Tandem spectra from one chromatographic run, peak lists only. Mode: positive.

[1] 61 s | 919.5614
|MZ|abundance|
|---:|---:|
|919.5607|1.00|
|518.2341|0.22|
|536.2425|0.21|
|563.2685|0.18|
|578.2896|0.17|
|622.2809|0.15|
|535.2354|0.14|
|519.2358|0.12|
|506.2679|0.10|
|477.2639|0.10|
|491.2466|0.09|
|651.2849|0.09|
|591.2586|0.08|
|564.2731|0.08|
|579.2943|0.08|
|448.2255|0.07|
|507.2724|0.07|
|623.2825|0.07|
|534.2656|0.06|
|519.2730|0.06|
|449.2268|0.06|
|503.2476|0.06|
|504.2490|0.06|
|478.2666|0.06|
|609.2704|0.06|
|549.2507|0.05|
|604.2672|0.05|
|537.2463|0.05|
|531.2376|0.05|
|476.2554|0.05|
|562.2606|0.04|
|652.2880|0.04|
|492.2493|0.04|
|902.5506|0.04|
|521.2209|0.04|
|550.2540|0.04|

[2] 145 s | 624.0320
|MZ|abundance|
|---:|---:|
|622.0283|1.00|
|540.0070|0.11|
|477.9863|0.10|
|415.9764|0.06|
|558.0145|0.06|
|353.9579|0.05|
|455.9966|0.05|
|245.9312|0.05|
|352.9441|0.05|
|395.9688|0.05|
|393.9693|0.05|
|371.9717|0.04|
|413.9925|0.04|
|458.9918|0.04|
|331.9557|0.04|
|206.9669|0.04|
|602.0202|0.04|

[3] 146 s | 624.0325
|MZ|abundance|
|---:|---:|
|622.0286|1.00|
|393.9651|0.11|
|477.9922|0.08|
|475.9910|0.08|
|540.0040|0.07|
|455.9742|0.07|
|331.9553|0.06|
|415.9657|0.06|
|413.9761|0.05|
|311.9469|0.05|
|373.9636|0.05|
|274.9263|0.05|
|267.9420|0.04|

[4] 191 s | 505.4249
|MZ|abundance|
|---:|---:|
|505.4238|1.00|
|149.0939|0.09|
|487.4175|0.07|
|503.4094|0.06|
|133.1008|0.06|
|195.1409|0.05|
|109.0995|0.04|
|503.3065|0.04|
|191.1512|0.04|
|95.0856|0.04|

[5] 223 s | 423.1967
|MZ|abundance|
|---:|---:|
|423.1989|1.00|
|142.9364|0.11|
|229.0756|0.04|
|347.1750|0.03|
|343.2349|0.03|
|263.1637|0.03|
|331.1459|0.02|
|345.1648|0.02|
|341.1978|0.02|

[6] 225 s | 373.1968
|MZ|abundance|
|---:|---:|
|268.2639|1.00|
|371.1809|0.26|
|269.2669|0.20|
|373.2017|0.16|
|371.3245|0.10|
|211.2014|0.08|
|275.1981|0.07|
|295.1652|0.07|
|159.0760|0.07|

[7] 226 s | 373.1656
|MZ|abundance|
|---:|---:|
|268.2632|1.00|
|373.1637|0.27|
|269.2667|0.21|
|371.1821|0.21|
|293.2073|0.11|
|275.1983|0.09|
|313.1098|0.07|
|371.3214|0.05|
|353.1777|0.05|
|277.2183|0.05|

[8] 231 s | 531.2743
|MZ|abundance|
|---:|---:|
|119.0859|1.00|
|531.2742|0.32|
|133.0646|0.26|
|263.1267|0.25|
|120.0885|0.16|
|135.0796|0.09|
|397.1980|0.09|
|411.1780|0.08|
|129.0536|0.05|
|151.0720|0.04|
|111.0446|0.04|
|412.1819|0.04|
|398.2002|0.04|
|107.0855|0.04|
|157.1007|0.03|
|235.1457|0.03|
|261.1109|0.03|
|308.1171|0.03|
|91.0540|0.03|
|105.0704|0.03|
|307.1168|0.03|
|92.1172|0.03|
|134.0664|0.03|
|237.1604|0.03|
|117.0660|0.03|
|264.1288|0.03|
|243.1064|0.03|
|262.1114|0.03|
|229.1266|0.03|
|133.1016|0.03|
|136.0837|0.02|
|94.0935|0.02|
|277.1087|0.02|
|279.1187|0.02|

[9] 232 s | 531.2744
|MZ|abundance|
|---:|---:|
|119.0854|1.00|
|133.0640|0.17|
|531.2724|0.16|
|263.1286|0.15|
|120.0884|0.08|
|307.1198|0.06|
|411.1762|0.06|
|107.0820|0.05|
|398.2016|0.05|
|397.1960|0.05|
|529.2598|0.04|
|248.1390|0.04|
|135.0799|0.04|
|261.1173|0.03|
|111.0433|0.02|
|415.2197|0.02|

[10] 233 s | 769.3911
|MZ|abundance|
|---:|---:|
|437.1929|1.00|
|438.1949|0.26|
|355.1872|0.17|
|356.1896|0.07|
|415.2051|0.05|
|439.2014|0.03|
|353.1703|0.02|
|357.2058|0.02|
|142.9353|0.02|

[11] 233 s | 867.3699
|MZ|abundance|
|---:|---:|
|453.1665|1.00|
|454.1703|0.29|
|437.1941|0.20|
|455.1635|0.18|
|438.1954|0.06|
|453.0945|0.04|
|551.1136|0.04|
|415.2039|0.04|

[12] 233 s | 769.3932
|MZ|abundance|
|---:|---:|
|437.1933|1.00|
|438.1954|0.35|
|355.1862|0.17|
|357.2009|0.04|
|439.2010|0.04|
|356.1912|0.03|
|119.0868|0.03|
|353.1631|0.02|
|335.1900|0.02|

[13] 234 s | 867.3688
|MZ|abundance|
|---:|---:|
|453.1650|1.00|
|454.1692|0.42|
|437.1936|0.32|
|455.1680|0.10|
|456.1721|0.07|
|164.9196|0.05|

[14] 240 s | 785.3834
|MZ|abundance|
|---:|---:|
|437.1922|1.00|
|438.1958|0.23|
|371.1826|0.15|
|439.1990|0.08|
|453.1622|0.06|
|373.2065|0.05|

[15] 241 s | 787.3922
|MZ|abundance|
|---:|---:|
|437.1939|1.00|
|438.1968|0.35|
|371.1835|0.11|
|373.1936|0.10|
|439.1960|0.07|
|374.2003|0.06|
|369.2045|0.05|

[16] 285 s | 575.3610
|MZ|abundance|
|---:|---:|
|291.1927|1.00|
|292.1942|0.27|
|575.3562|0.17|
|343.1809|0.10|
|307.1545|0.09|
|326.1668|0.07|
|325.1635|0.06|
|313.1779|0.06|

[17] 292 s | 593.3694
|MZ|abundance|
|---:|---:|
|309.2033|1.00|
|310.2107|0.13|
|343.1783|0.12|
|591.3279|0.11|
|149.0950|0.09|
|325.1701|0.08|
|323.1224|0.06|
|307.1547|0.05|
|341.1419|0.05|
|291.1972|0.04|
|575.3669|0.03|
|167.0975|0.03|
|479.2681|0.03|
|166.0955|0.03|
|229.0787|0.03|
|235.1308|0.03|
|155.1059|0.02|
|309.2726|0.02|

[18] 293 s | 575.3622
|MZ|abundance|
|---:|---:|
|291.1934|1.00|
|292.1965|0.15|
|309.2035|0.11|
|149.0937|0.05|
|575.3605|0.03|

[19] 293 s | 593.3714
|MZ|abundance|
|---:|---:|
|309.2026|1.00|
|341.1396|0.31|
|591.3324|0.31|
|343.1799|0.26|
|590.3334|0.22|
|149.0935|0.20|
|323.1288|0.15|
|479.2682|0.14|
|325.1696|0.13|
|361.1829|0.11|
|310.2077|0.10|
|275.1231|0.10|
|344.1796|0.10|
|166.0961|0.09|
|207.0959|0.08|
|304.1133|0.08|
|325.2701|0.08|
|305.1269|0.08|
|342.1461|0.07|
|339.1324|0.07|
|291.1934|0.07|
|307.1592|0.07|
|326.1707|0.07|
|221.1167|0.06|
|203.0982|0.05|

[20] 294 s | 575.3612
|MZ|abundance|
|---:|---:|
|291.1934|1.00|
|309.2015|0.11|
|292.1956|0.10|
|325.1682|0.08|
|343.1767|0.06|
|575.3588|0.06|
|307.1615|0.06|
|149.0939|0.03|

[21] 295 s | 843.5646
|MZ|abundance|
|---:|---:|
|575.3625|1.00|
|325.1685|0.57|
|343.1800|0.51|
|576.3655|0.33|
|307.1585|0.20|
|577.3698|0.12|
|313.1715|0.07|
|344.1818|0.07|
|326.1742|0.07|
|576.4564|0.05|
|575.4702|0.04|
|327.1716|0.04|

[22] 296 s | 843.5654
|MZ|abundance|
|---:|---:|
|575.3616|1.00|
|325.1671|0.47|
|343.1788|0.45|
|576.3665|0.34|
|313.1731|0.15|
|307.1562|0.15|
|577.3646|0.13|
|575.4432|0.08|
|344.1846|0.07|
|327.1792|0.04|
|326.1721|0.04|
|579.3524|0.03|

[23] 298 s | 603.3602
|MZ|abundance|
|---:|---:|
|291.1940|1.00|
|337.1034|0.50|
|339.1937|0.33|
|335.2158|0.26|
|292.1966|0.18|
|333.2018|0.15|
|315.1895|0.13|
|314.1801|0.10|
|336.2270|0.09|
|313.1755|0.09|
|337.1640|0.08|
|337.2353|0.07|
|317.2100|0.06|
|207.0988|0.06|
|334.2134|0.06|
|338.1095|0.06|
|269.2163|0.04|
|338.2409|0.04|
|338.1665|0.04|

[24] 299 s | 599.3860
|MZ|abundance|
|---:|---:|
|291.1922|1.00|
|313.1733|0.63|
|309.2025|0.40|
|315.1901|0.38|
|208.1024|0.26|
|310.2075|0.26|
|333.2027|0.23|
|335.2159|0.21|
|292.1924|0.12|
|207.0998|0.12|
|314.1845|0.11|
|316.1996|0.10|
|334.2087|0.09|
|331.1492|0.09|
|311.2101|0.09|
|209.1072|0.06|
|285.1554|0.05|
|269.2148|0.05|

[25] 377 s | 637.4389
|MZ|abundance|
|---:|---:|
|341.2071|1.00|
|319.2226|0.54|
|320.2285|0.20|
|338.1033|0.14|
|342.2066|0.13|
|343.2145|0.11|
|322.2400|0.07|
|319.2845|0.06|
|339.1941|0.06|
|337.1066|0.05|
|337.1855|0.05|
|359.2071|0.05|
|344.2267|0.05|
|339.1064|0.04|

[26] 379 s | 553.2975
|MZ|abundance|
|---:|---:|
|553.2970|1.00|
|172.0976|0.08|
|254.1050|0.05|
|255.1016|0.04|
|426.2094|0.04|
|551.3489|0.03|
|540.9021|0.03|
|493.2753|0.03|
|240.0804|0.03|
|319.2259|0.03|
|173.0980|0.03|
|320.2318|0.02|

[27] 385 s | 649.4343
|MZ|abundance|
|---:|---:|
|337.2353|1.00|
|207.0992|0.64|
|338.2382|0.18|
|369.1687|0.16|
|353.2002|0.15|
|647.3943|0.14|
|357.2009|0.10|
|337.1057|0.10|
|353.2669|0.08|
|208.0989|0.07|
|335.1964|0.06|
|646.3870|0.06|
|371.2128|0.06|
|507.3065|0.05|
|170.9951|0.05|
|265.0593|0.05|
|319.2234|0.05|
|351.1590|0.05|
|372.2086|0.04|
|339.2359|0.04|
|370.1793|0.04|
|177.1260|0.03|
|331.2359|0.03|
|630.3900|0.03|

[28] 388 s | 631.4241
|MZ|abundance|
|---:|---:|
|319.2241|1.00|
|337.1046|0.23|
|320.2293|0.17|
|207.0977|0.14|
|337.2332|0.09|
|335.1976|0.09|
|631.4280|0.05|
|353.1951|0.04|
|338.2398|0.03|
|338.1055|0.02|
|183.1432|0.02|
|336.2055|0.02|
|332.2252|0.02|
|371.2107|0.02|

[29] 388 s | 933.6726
|MZ|abundance|
|---:|---:|
|341.2062|1.00|
|637.4415|0.30|
|342.2091|0.21|
|638.4434|0.12|
|343.2119|0.05|
|639.4438|0.03|

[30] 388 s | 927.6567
|MZ|abundance|
|---:|---:|
|631.4244|1.00|
|632.4265|0.46|
|371.2110|0.25|
|341.2057|0.20|
|353.2000|0.20|
|372.2136|0.14|
|335.1901|0.11|
|633.4305|0.09|
|320.2212|0.08|
|336.1899|0.08|
|354.2040|0.07|
|631.5327|0.06|
|635.4308|0.05|
|319.2281|0.04|
|373.2141|0.04|
|637.4402|0.04|
|634.4259|0.04|

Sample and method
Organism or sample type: Cyanobacteria
Instrument: maXis
Study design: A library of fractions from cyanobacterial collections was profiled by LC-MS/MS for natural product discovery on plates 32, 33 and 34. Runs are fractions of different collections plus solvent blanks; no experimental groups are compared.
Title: Cyanobacteria Plate 32 33 34
MassIVE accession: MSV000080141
